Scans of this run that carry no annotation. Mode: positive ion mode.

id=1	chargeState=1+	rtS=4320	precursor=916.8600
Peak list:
283.1085  80;
587.5061  75;
589.6780  206;
603.5489  355;
604.4046  76;
605.6415  98;
617.6735  1000;
631.6931  86;
632.8091  110;
633.6755  181;
634.6823  103;
643.7791  77;
646.0092  82;
657.5193  64;
660.7166  205;
780.9485  104;
898.8120  170;
899.8536  537
$$$$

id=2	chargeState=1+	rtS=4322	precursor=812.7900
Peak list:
183.9904  506;
184.9287  42;
207.9700  51;
235.9706  44;
474.3503  45;
537.6807  69;
538.5631  85;
539.6194  113;
567.5728  40;
605.6689  41;
627.5509  1000;
628.5337  102;
632.6576  84;
650.6891  56;
672.0173  36;
753.5059  135;
794.7826  130;
795.7139  79
$$$$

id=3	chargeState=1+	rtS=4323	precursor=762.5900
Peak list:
184.0141  1000;
185.0193  247;
186.0248  96;
378.3998  25;
577.5177  126;
719.5487  21;
744.5719  24
$$$$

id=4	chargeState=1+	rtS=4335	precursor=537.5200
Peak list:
123.1505  51;
127.1054  84;
141.1322  148;
151.1389  40;
155.1677  202;
183.2121  63;
225.1740  355;
226.1902  44;
239.2548  175;
257.2416  76;
263.2332  236;
281.2190  979;
282.1324  123;
297.2615  216;
504.2956  217;
505.2281  124;
520.1059  1000;
521.1075  275
$$$$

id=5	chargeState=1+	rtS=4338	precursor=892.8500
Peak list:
551.5674  71;
563.6125  132;
564.6143  68;
565.5128  243;
577.6304  191;
579.5664  279;
591.5625  1000;
592.6310  374;
593.5790  872;
605.5917  692;
606.5416  53;
607.6035  85;
618.6973  131;
619.6202  463;
633.6627  98;
761.7142  360;
833.7856  65;
875.8607  450
$$$$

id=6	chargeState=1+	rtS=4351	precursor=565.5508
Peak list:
113.0609  125;
127.1637  155;
141.0760  180;
155.0835  277;
165.1460  91;
169.1037  325;
183.1517  314;
197.1507  217;
211.1812  91;
225.2075  175;
239.2050  262;
253.2411  568;
263.2774  91;
281.2322  363;
291.2801  332;
297.2796  352;
309.2835  1000;
325.3130  133
$$$$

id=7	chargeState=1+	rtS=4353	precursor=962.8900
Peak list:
577.5476  270;
578.5496  715;
579.5457  566;
604.5756  98;
605.5828  166;
606.5821  266;
607.5760  275;
633.6928  97;
634.6166  132;
635.5997  146;
660.6337  267;
661.6530  540;
662.6442  833;
663.6454  1000;
687.6571  103;
688.6548  475;
689.6613  662;
945.9169  668
$$$$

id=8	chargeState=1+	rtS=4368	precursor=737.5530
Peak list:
184.1191  173;
186.1490  97;
263.2866  1000;
301.2226  110;
369.2664  205;
425.4483  270;
441.1508  156;
455.2261  107;
475.3497  318;
520.4130  111;
591.6296  318;
594.5340  84;
601.5744  395;
611.5773  93;
622.5338  147;
663.5151  616;
664.4526  102;
719.7118  526
$$$$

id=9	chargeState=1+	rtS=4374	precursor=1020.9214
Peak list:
313.3630  35;
651.7346  35;
663.7516  164;
673.7475  227;
675.7161  27;
713.6661  22;
719.8029  30;
721.7327  141;
986.0034  28;
1003.8796  1000;
1004.7318  32
$$$$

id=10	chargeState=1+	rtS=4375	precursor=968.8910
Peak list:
599.4830  83;
601.6967  178;
606.7836  92;
621.7657  110;
622.7737  126;
623.6851  131;
629.6756  84;
663.8197  79;
669.7726  73;
683.9507  123;
684.7887  124;
685.7229  122;
883.7142  130;
886.8541  111;
908.6661  120;
933.8998  194;
950.8154  210;
951.9292  1000
$$$$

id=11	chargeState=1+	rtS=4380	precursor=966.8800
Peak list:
597.6612  153;
598.6129  207;
599.5289  69;
600.5970  74;
621.6223  1000;
625.7314  76;
626.5894  153;
628.7230  71;
681.6885  96;
682.6645  197;
683.7042  260;
684.7230  534;
693.7181  92;
709.6624  123;
710.6504  244;
711.7377  63;
712.6740  87;
949.9713  722
$$$$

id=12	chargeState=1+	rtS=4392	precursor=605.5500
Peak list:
135.0564  69;
137.1135  56;
149.0630  56;
151.1224  70;
163.1650  41;
165.1174  60;
247.2049  211;
249.2293  65;
265.2074  1000;
266.2116  106;
267.2352  416;
293.2515  89;
321.2570  263;
323.2871  67;
341.2930  130;
349.3627  58;
531.6330  171;
549.5573  68
$$$$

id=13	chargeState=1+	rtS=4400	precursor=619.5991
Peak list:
135.0591  90;
137.1580  91;
149.1297  81;
219.1418  78;
233.1547  102;
247.2264  103;
261.2653  78;
265.2567  73;
275.2627  74;
281.2441  163;
289.3254  77;
309.2770  70;
337.4138  88;
345.3581  485;
363.3383  1000;
373.3473  315;
391.3968  595;
601.4949  107
$$$$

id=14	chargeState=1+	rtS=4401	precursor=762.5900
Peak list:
184.0226  1000;
184.9974  198;
186.0332  66;
378.1578  31;
577.5958  140;
621.5434  20;
745.5023  22
$$$$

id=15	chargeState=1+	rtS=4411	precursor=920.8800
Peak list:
309.3076  212;
591.7000  358;
592.6575  290;
593.6179  463;
605.7322  440;
607.8759  515;
618.8764  271;
619.6648  661;
620.7533  302;
621.7059  335;
633.7428  467;
636.6835  353;
639.7581  254;
647.6982  294;
784.7682  516;
789.8962  319;
902.8959  469;
903.8361  1000
$$$$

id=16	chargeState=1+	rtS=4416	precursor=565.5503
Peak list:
113.0760  141;
127.0736  186;
141.0895  273;
151.1055  75;
155.1059  272;
169.1539  375;
183.1550  279;
197.1724  180;
239.1780  210;
253.2071  469;
263.2159  170;
267.2920  79;
281.2514  561;
291.2827  443;
297.2808  362;
309.2526  1000;
325.3005  190;
565.5499  577
$$$$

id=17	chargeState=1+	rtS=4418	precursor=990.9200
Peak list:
577.5388  95;
578.5447  278;
579.5597  202;
603.5718  85;
604.5639  278;
605.5652  357;
606.5717  387;
607.5823  345;
662.7098  81;
663.6417  85;
687.6816  69;
688.6762  320;
689.6895  583;
690.6923  820;
691.6687  1000;
716.7128  182;
717.7331  252;
973.9501  499
$$$$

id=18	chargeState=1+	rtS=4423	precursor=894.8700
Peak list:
537.5076  34;
551.5126  124;
564.6564  22;
565.5459  445;
566.5866  23;
579.5465  160;
592.9739  23;
593.6070  1000;
594.6485  36;
595.6674  28;
607.6086  637;
620.9238  79;
621.6165  464;
635.5823  117;
810.6732  27;
876.8940  24;
877.8947  65
$$$$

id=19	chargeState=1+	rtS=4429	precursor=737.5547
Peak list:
186.1167  184;
263.2166  1000;
351.2812  152;
369.3778  205;
371.1519  203;
385.1793  236;
425.5125  222;
475.4158  176;
583.6214  265;
591.6205  328;
597.6289  200;
601.5308  345;
613.5933  303;
663.5557  502;
664.4536  239;
719.4821  459;
720.7225  330;
728.8798  172
$$$$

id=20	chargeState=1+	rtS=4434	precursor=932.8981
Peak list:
286.9934  295;
549.5482  59;
575.5503  54;
577.6365  292;
603.6158  275;
605.6030  526;
607.7139  51;
627.5229  42;
631.6318  472;
632.5768  85;
633.6075  1000;
647.9608  39;
659.6478  358;
661.7010  73;
673.6691  312;
687.7236  58;
915.9122  354;
932.8904  263
$$$$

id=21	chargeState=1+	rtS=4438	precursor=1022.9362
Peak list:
313.2911  21;
314.2871  30;
639.7384  21;
653.7542  21;
654.6615  34;
664.7507  40;
665.6334  25;
675.7318  309;
676.8590  36;
677.7762  40;
691.7155  24;
692.8821  45;
721.7219  30;
738.7493  34;
938.0527  37;
1004.8432  34;
1005.9681  1000;
1007.0222  28
$$$$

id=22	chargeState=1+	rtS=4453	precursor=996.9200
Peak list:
605.6819  50;
639.6993  50;
649.6918  56;
650.7381  365;
651.7819  328;
653.5209  57;
673.6993  78;
675.8306  53;
685.6597  57;
697.7488  49;
714.7424  58;
716.7266  51;
722.8599  68;
875.6096  67;
911.8376  156;
960.8997  75;
978.9376  177;
979.9655  1000
$$$$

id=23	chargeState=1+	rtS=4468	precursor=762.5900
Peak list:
184.0223  1000;
184.9865  238;
185.9834  89;
378.3685  46;
577.6005  141;
621.6955  38;
719.5948  23;
744.7246  37
$$$$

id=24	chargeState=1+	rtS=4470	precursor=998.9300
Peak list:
289.2494  151;
626.7418  101;
627.4856  94;
649.8505  364;
651.8049  330;
658.5336  92;
671.4650  557;
699.6001  115;
714.6538  192;
715.7833  293;
743.7637  96;
863.7043  111;
913.7999  694;
939.7507  104;
952.0187  130;
980.5140  299;
981.4172  724;
982.0497  1000
$$$$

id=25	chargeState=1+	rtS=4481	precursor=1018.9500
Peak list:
604.5708  226;
605.5826  420;
606.5936  460;
607.5787  284;
631.6736  81;
632.6347  163;
633.6399  191;
634.6477  111;
635.6458  77;
688.7234  83;
689.6906  140;
690.6766  247;
691.6923  307;
716.7369  248;
717.7231  659;
718.7328  797;
719.7302  1000;
1002.0497  556
$$$$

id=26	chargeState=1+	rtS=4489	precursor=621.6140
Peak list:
127.1497  133;
141.1338  270;
155.0767  370;
169.1502  277;
183.2191  374;
197.1375  407;
211.2264  341;
225.2075  509;
239.2820  602;
253.2475  307;
281.2828  260;
297.2863  344;
309.3826  346;
337.2631  234;
347.3633  575;
365.3843  1000;
603.6489  409;
604.5289  162
$$$$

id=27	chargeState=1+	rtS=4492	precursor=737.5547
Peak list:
184.0760  294;
185.1215  199;
263.2097  1000;
283.2693  124;
446.4152  137;
451.5295  193;
475.3523  283;
591.6483  297;
601.5958  277;
602.7194  124;
613.6672  219;
625.4939  127;
645.9327  134;
663.5192  457;
677.5206  130;
681.4769  184;
719.5446  532;
720.3934  244
$$$$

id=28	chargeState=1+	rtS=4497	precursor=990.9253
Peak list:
577.5306  967;
578.4493  24;
579.5266  68;
605.5593  695;
607.6707  32;
633.6262  25;
635.6566  26;
661.7000  29;
663.6656  270;
689.6729  588;
691.0294  42;
691.6630  1000;
692.2815  29;
717.7056  966;
745.7537  29;
973.9689  162
$$$$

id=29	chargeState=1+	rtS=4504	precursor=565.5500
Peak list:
113.1040  93;
127.1252  178;
137.0524  83;
141.0824  164;
155.1404  244;
169.1314  216;
183.1838  235;
197.2410  142;
225.2049  78;
239.2750  160;
253.1996  359;
281.3046  356;
291.2804  301;
297.2383  223;
309.2568  1000;
325.3133  70;
547.3754  136;
548.4608  207
$$$$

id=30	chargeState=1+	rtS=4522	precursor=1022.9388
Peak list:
625.6055  89;
626.6722  169;
637.6766  55;
677.8002  838;
689.6996  42;
690.9194  49;
703.8333  50;
710.7089  46;
712.5845  60;
737.7457  100;
738.7695  161;
739.6406  94;
740.8210  68;
742.9238  51;
766.7881  52;
951.3525  50;
1006.0677  369;
1022.9370  1000
$$$$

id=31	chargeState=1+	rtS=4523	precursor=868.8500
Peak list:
566.5748  66;
567.6436  87;
577.5809  64;
581.7328  51;
586.7990  99;
587.6208  154;
594.6091  66;
608.6481  87;
613.6046  89;
685.4774  101;
699.2806  75;
753.6005  95;
783.6367  911;
784.6788  215;
808.6501  73;
850.5847  85;
851.6006  151;
868.8492  1000
$$$$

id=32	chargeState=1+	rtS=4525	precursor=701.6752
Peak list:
184.0848  136;
191.1688  149;
193.1571  71;
205.2614  70;
233.1555  86;
247.1923  78;
289.2804  87;
307.3055  116;
351.3108  71;
365.2839  81;
373.4072  407;
391.3810  714;
401.3858  502;
419.4163  1000;
538.5117  69;
683.6469  187;
684.4885  68;
690.1335  79
$$$$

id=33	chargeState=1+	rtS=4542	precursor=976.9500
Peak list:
577.6436  455;
579.7489  357;
591.5403  541;
592.6566  273;
605.7415  606;
631.5827  322;
648.8629  362;
661.8151  621;
675.8596  630;
677.7849  537;
689.6470  361;
691.7640  501;
703.7552  260;
845.8037  349;
875.5536  214;
892.6188  215;
905.6162  204;
959.9725  1000
$$$$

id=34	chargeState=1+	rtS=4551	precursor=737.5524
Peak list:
184.1205  97;
263.2108  1000;
265.2460  94;
339.3408  108;
369.2269  95;
425.5087  85;
455.4465  86;
475.3730  140;
492.5595  92;
592.1613  90;
601.6320  161;
613.5504  307;
639.9156  81;
663.6106  516;
677.6350  113;
681.4664  241;
701.7258  79;
719.9906  427
$$$$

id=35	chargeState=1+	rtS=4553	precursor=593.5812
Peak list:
141.0687  169;
169.1552  150;
183.2187  182;
197.2265  199;
253.2380  257;
267.2357  137;
281.2723  107;
285.2353  80;
291.3293  199;
309.3094  662;
325.3453  226;
337.3932  103;
353.3225  88;
459.4177  84;
563.1090  124;
575.4216  262;
577.2216  102;
585.2404  1000
$$$$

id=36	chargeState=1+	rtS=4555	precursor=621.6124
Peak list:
141.1039  303;
155.1479  365;
169.1747  210;
183.1491  203;
197.1971  327;
211.2607  240;
225.2059  406;
239.2140  771;
253.2576  218;
281.2294  116;
297.2692  530;
309.2885  446;
365.3374  1000;
393.3966  128;
565.3767  94;
603.5272  268;
604.3613  243;
621.6115  777
$$$$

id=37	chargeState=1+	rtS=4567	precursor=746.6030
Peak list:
184.0031  1000;
184.8157  41;
605.5604  831;
703.4937  102;
704.5995  29;
728.7281  29;
729.6970  22
$$$$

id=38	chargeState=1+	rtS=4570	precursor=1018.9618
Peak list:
577.6022  39;
605.5622  913;
633.6208  235;
635.6176  42;
661.6585  51;
663.7381  77;
689.6794  148;
691.6958  164;
717.7061  1000;
719.7285  647;
745.7302  138;
1002.0129  85
$$$$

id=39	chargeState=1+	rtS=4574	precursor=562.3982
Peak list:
195.0835  70;
249.2567  102;
279.1193  128;
305.3401  162;
367.3616  123;
393.4044  165;
450.5359  179;
471.2420  108;
473.4164  72;
475.1662  135;
478.5249  94;
502.7594  77;
506.4356  114;
520.4219  71;
530.9830  75;
542.0905  103;
544.5315  1000;
545.4514  420
$$$$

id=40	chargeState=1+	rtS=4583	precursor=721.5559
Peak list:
183.9694  1000;
185.0405  262;
465.4315  68;
504.3107  42;
580.6039  64;
592.5486  61;
595.3614  287;
596.3743  62;
597.6595  178;
606.4620  623;
625.6733  71;
639.0861  67;
661.5786  604;
679.6756  47;
680.6190  46;
703.4755  163;
704.6260  504;
705.6086  105
$$$$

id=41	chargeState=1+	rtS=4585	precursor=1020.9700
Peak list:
605.5886  289;
606.6830  607;
607.5920  520;
633.6882  158;
634.6646  420;
635.7023  422;
662.6487  106;
663.6859  258;
690.7438  468;
691.7075  394;
692.8104  122;
693.6866  123;
718.7776  742;
719.7877  1000;
720.7448  497;
721.8193  714;
747.8992  136;
1003.9712  204
$$$$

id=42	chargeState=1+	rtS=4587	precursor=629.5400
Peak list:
163.0670  35;
173.0951  27;
189.0932  28;
201.1280  26;
205.2085  27;
215.1114  29;
267.3280  74;
271.2492  84;
289.2798  52;
327.2526  39;
341.2615  1000;
342.3376  440;
343.3384  187;
345.2276  234;
555.6078  27;
573.6171  39;
611.6655  33;
612.4424  61
$$$$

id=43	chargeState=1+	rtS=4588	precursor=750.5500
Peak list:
184.0445  40;
266.2361  20;
359.2569  73;
361.2448  104;
364.2442  1000;
365.3107  36;
366.2888  47;
387.2701  422;
390.2538  561;
392.3345  217;
507.4110  21;
609.5432  139;
627.6944  20;
707.5786  42;
732.5889  305
$$$$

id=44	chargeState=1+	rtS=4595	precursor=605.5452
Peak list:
135.0186  77;
137.0975  58;
151.0765  56;
163.1022  64;
165.1671  65;
247.2246  207;
249.1859  79;
265.2043  1000;
266.2423  87;
267.2268  365;
268.2026  38;
303.3036  35;
321.3423  258;
322.3333  44;
341.2805  109;
531.5225  141;
549.5839  76;
587.5496  49
$$$$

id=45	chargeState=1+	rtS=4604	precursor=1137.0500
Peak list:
833.8762  34;
834.8088  210;
835.8812  281;
861.8595  117;
862.8509  603;
863.8236  1000
$$$$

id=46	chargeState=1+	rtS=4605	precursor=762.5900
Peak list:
184.0329  1000;
185.0091  212;
186.0408  87;
378.3473  39;
385.3622  20;
577.6005  139;
621.6962  38;
744.4829  21
$$$$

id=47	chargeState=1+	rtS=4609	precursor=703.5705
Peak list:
183.9891  1000;
339.3643  31;
340.2929  39;
364.2436  142;
365.3463  110;
605.6570  29;
685.6191  169
$$$$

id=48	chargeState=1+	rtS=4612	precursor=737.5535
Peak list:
185.0347  65;
263.2368  1000;
303.3130  107;
452.1678  61;
475.2706  270;
519.2691  176;
601.4863  164;
607.5891  57;
611.7587  63;
613.6116  163;
639.8593  61;
650.3774  71;
663.6039  245;
679.5634  108;
702.5834  74;
710.9982  58;
719.2993  289;
720.3646  252
$$$$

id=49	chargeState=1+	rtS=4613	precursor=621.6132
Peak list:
113.1227  143;
127.1227  167;
141.1003  193;
155.1568  512;
169.1735  320;
183.2194  438;
197.2508  435;
211.2351  506;
225.2810  162;
281.3279  760;
309.3659  485;
319.3745  448;
325.3674  226;
337.3355  1000;
353.2950  202;
565.3698  157;
603.5524  580;
604.5989  260
$$$$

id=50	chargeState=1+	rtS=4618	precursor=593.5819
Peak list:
155.0812  278;
169.1395  329;
183.0868  224;
197.2435  262;
211.2081  300;
253.1735  216;
281.3497  486;
309.3630  1000;
310.3086  189;
337.2807  835;
341.9824  116;
385.4216  118;
530.6298  113;
533.5341  120;
541.1754  121;
576.1883  625;
584.8112  902;
585.4823  722
$$$$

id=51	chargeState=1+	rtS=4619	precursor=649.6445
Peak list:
141.1638  162;
155.0519  250;
165.1046  98;
169.1834  248;
183.2088  315;
197.1821  334;
211.1602  279;
225.2047  201;
239.2317  547;
257.2467  184;
267.2133  277;
297.2229  514;
337.3598  583;
375.4037  777;
393.4405  1000;
593.3569  119;
631.5848  507;
632.5381  411
$$$$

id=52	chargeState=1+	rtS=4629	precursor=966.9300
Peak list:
553.5984  42;
579.5485  313;
580.5441  864;
581.5488  870;
608.5997  25;
609.6265  23;
663.6782  192;
664.6525  848;
665.6630  1000;
666.8512  22;
684.6613  40;
691.7242  86;
692.7354  373;
693.6904  601;
881.7063  58;
882.4235  21
$$$$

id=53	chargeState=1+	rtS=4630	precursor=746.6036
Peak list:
184.0264  1000;
605.6040  714;
703.5172  135;
704.5596  23
$$$$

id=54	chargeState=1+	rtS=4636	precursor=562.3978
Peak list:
154.0989  118;
236.1622  113;
273.1694  135;
280.2769  228;
286.8369  146;
291.1086  122;
308.1753  167;
311.8435  254;
390.3518  144;
406.4877  148;
414.4709  242;
464.4435  246;
502.5914  134;
515.3325  108;
527.4706  378;
539.9016  177;
544.3720  1000;
545.3395  855
$$$$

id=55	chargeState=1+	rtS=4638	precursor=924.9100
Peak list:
299.0836  128;
313.2062  77;
577.5961  173;
579.5912  373;
594.7329  62;
597.3076  115;
603.5621  109;
605.5457  160;
621.6870  60;
625.6082  197;
630.4737  69;
651.6702  174;
665.5723  99;
683.5298  60;
865.5159  122;
890.9330  63;
906.6135  206;
907.8278  1000
$$$$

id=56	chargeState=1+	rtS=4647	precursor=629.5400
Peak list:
159.0978  26;
163.1819  21;
201.1629  27;
215.2108  33;
267.2515  47;
271.2550  96;
289.2007  60;
327.3497  29;
341.2969  1000;
342.3114  410;
343.3734  220;
345.2930  172;
555.5685  41;
611.5444  32;
612.5414  32
$$$$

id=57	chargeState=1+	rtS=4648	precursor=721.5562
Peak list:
184.0079  1000;
185.0617  236;
397.1175  63;
462.3393  43;
469.1750  39;
472.2798  50;
483.3570  51;
576.6900  51;
580.5480  116;
595.4535  694;
597.5799  164;
606.4320  936;
616.1735  96;
661.5212  591;
679.2684  45;
692.2288  99;
703.7040  234;
704.5703  559
$$$$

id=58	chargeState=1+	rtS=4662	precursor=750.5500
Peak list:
184.0576  35;
266.2610  51;
292.3448  28;
359.2674  67;
361.2754  173;
364.2290  1000;
365.3298  88;
366.3836  28;
386.2495  31;
387.2591  434;
390.3167  641;
392.2535  262;
609.6637  180;
690.5597  26;
707.6064  66;
732.6133  329;
733.4427  32
$$$$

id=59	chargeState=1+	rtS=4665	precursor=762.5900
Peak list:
184.0293  1000;
185.0609  275;
186.0792  116;
378.2292  27;
497.2784  23;
498.2591  28;
519.4501  21;
577.5753  97;
578.2694  22;
621.6481  42;
744.6225  31;
762.6008  72
$$$$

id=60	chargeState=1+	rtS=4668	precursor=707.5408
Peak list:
184.0025  1000;
185.0539  230;
284.3280  22;
571.8011  35;
580.4495  23;
581.3536  55;
583.5076  45;
592.3682  93;
609.5565  30;
621.1951  51;
647.5994  41;
648.6434  28;
662.7030  21;
671.5184  39;
689.5758  42;
690.5735  32
$$$$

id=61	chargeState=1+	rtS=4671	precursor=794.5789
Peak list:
184.0011  618;
457.2654  224;
459.3679  77;
495.4928  218;
509.5024  62;
521.5070  218;
523.5463  664;
535.5986  106;
537.4434  128;
549.5661  329;
551.5392  101;
577.5051  43;
653.5602  1000;
735.6254  335;
736.5760  49;
776.5955  48;
777.7358  133;
794.5811  288
$$$$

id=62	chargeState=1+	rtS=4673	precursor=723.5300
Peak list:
173.1739  43;
249.1974  52;
359.3812  35;
360.3455  64;
364.3073  151;
365.3424  149;
391.4808  40;
513.4182  30;
577.5363  81;
599.5598  1000;
603.7578  37;
608.4693  62;
625.6097  113;
662.8492  27;
664.5842  318;
705.6664  136;
706.5466  243;
714.5424  27
$$$$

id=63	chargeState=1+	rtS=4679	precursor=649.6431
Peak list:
169.1423  211;
183.2302  244;
211.1635  176;
225.2602  381;
239.1226  320;
240.2566  166;
253.2137  165;
267.3078  145;
281.3060  138;
309.2572  307;
325.3103  238;
347.4106  570;
365.3951  512;
393.4468  160;
593.4641  237;
614.5590  126;
631.6407  1000;
632.7125  448
$$$$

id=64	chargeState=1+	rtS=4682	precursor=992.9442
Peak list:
579.5513  853;
607.6675  33;
663.7040  21;
691.6849  1000;
719.7062  464
$$$$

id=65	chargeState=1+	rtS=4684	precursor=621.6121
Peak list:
127.1691  202;
141.1306  294;
155.1551  535;
169.2057  528;
197.1857  394;
211.2706  554;
225.2613  216;
239.2702  634;
253.2535  408;
283.2104  285;
309.3180  958;
320.0099  204;
337.1429  345;
365.3674  939;
562.3502  216;
591.8971  219;
603.5611  1000;
604.5278  306
$$$$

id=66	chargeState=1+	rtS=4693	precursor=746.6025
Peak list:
184.0495  1000;
605.6105  903;
606.4173  20;
623.6674  21;
703.4783  169;
704.6368  28;
728.5316  22;
729.6058  25
$$$$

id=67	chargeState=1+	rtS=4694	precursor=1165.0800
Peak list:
861.8093  91;
862.8685  480;
863.8169  833;
864.6218  22;
889.8188  128;
890.8785  529;
891.8935  1000;
893.5925  25;
1105.2976  22
$$$$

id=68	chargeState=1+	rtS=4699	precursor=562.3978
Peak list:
133.0994  163;
199.1088  86;
204.1290  108;
218.2296  81;
235.0999  105;
263.1751  149;
264.1989  99;
337.2702  100;
430.9467  122;
475.1601  165;
485.2688  90;
488.2198  93;
489.4437  102;
517.2681  91;
526.5435  316;
527.4407  203;
544.5222  1000;
545.3851  230
$$$$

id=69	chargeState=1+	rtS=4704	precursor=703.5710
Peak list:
184.0178  1000;
184.9205  32;
339.3527  26;
340.3545  49;
364.2704  145;
365.3311  138;
605.6406  32;
685.6286  236;
686.7064  23;
695.0126  45
$$$$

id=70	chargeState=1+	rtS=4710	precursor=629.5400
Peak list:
145.1654  23;
163.1444  26;
171.1385  20;
177.1753  28;
189.1823  30;
203.2363  23;
215.2759  24;
267.3098  31;
271.2848  57;
289.2502  80;
327.3433  32;
341.2946  1000;
342.2826  395;
343.2729  307;
345.2574  223;
346.3558  29;
611.6815  26;
612.6951  36
$$$$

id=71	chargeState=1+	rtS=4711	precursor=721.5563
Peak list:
184.0820  1000;
185.1026  174;
327.2839  41;
469.1636  179;
536.0153  91;
575.5933  37;
580.6148  106;
581.5754  46;
595.4241  881;
596.3277  48;
597.5341  167;
606.4526  562;
636.5649  51;
661.5109  326;
675.5054  63;
685.6426  60;
703.6964  205;
704.5590  235
$$$$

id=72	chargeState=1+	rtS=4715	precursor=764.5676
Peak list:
102.1271  483;
184.0719  1000;
185.0749  210;
186.0756  161;
212.8890  74;
236.8103  68;
276.1109  65;
288.6985  77;
411.9834  62;
490.2019  68;
516.7690  73;
516.9479  84;
629.6003  74;
694.6066  70
$$$$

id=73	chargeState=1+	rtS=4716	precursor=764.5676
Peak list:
184.0615  426;
378.3147  248;
404.3218  46;
493.5793  332;
519.6081  76;
521.4935  115;
524.5135  73;
613.5754  54;
623.5250  1000;
624.5849  59;
628.0342  47;
641.5822  55;
663.3237  68;
705.6005  222;
711.5366  58;
721.4548  159;
746.6996  332;
747.5640  196
$$$$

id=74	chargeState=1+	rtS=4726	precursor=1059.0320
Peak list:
337.3727  447;
509.6694  604;
566.1913  804;
673.8965  408;
703.7269  373;
721.0065  590;
758.8335  378;
776.8680  707;
787.7447  638;
842.6569  421;
855.7043  874;
907.8221  535;
957.5661  589;
971.7567  1000;
996.6713  484;
1003.4008  561;
1040.6073  593;
1041.7798  724
$$$$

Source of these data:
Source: Homo sapiens
Mass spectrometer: LTQ Orbitrap Velos
Preparation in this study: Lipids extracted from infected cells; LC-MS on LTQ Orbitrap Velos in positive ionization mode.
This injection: treatment: icSARS-CoV delta ORF6 mutant infection; method: lipidomics, positive ionization, LTQ Orbitrap Velos; strain: 2B4; time: 0 h post-infection; dose: MOI 5; material: cells
Study: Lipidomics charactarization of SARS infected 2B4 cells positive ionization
